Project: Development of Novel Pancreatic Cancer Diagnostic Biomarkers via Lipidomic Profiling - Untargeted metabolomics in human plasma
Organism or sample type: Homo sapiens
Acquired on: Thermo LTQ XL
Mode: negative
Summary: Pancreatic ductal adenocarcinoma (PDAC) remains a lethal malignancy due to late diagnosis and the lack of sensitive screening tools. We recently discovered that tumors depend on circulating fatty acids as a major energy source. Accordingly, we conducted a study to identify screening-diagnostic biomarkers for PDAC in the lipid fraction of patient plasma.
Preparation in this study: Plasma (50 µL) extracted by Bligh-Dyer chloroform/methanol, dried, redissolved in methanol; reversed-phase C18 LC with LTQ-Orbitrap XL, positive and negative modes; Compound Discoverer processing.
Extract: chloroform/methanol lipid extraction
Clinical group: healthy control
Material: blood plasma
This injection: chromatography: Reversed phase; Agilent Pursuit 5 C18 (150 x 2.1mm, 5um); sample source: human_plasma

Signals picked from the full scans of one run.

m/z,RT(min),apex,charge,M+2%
227.0,18.10,5.0e4,-,-
89.0,18.32,5.7e4,-,-
91.0,18.39,7.2e5,-,-
89.0,18.56,6.1e4,-,-
94.9,18.58,5.0e4,-,-
91.0,18.80,1.4e6,-,-
166.9,18.81,5.0e4,-,-
91.0,18.90,1.2e6,-,-
132.9,18.96,5.0e4,-,-
91.0,19.03,1.7e6,-,-
91.0,19.17,8.0e5,-,-
89.0,19.17,7.7e4,-,-
91.0,19.24,9.7e5,-,-
91.0,19.37,7.5e5,-,-
155.0,19.45,5.7e4,-,-
91.0,19.59,1.0e6,-,-
89.0,19.59,7.7e4,-,-
155.0,19.75,5.4e4,-,-
91.0,19.93,1.1e6,-,-
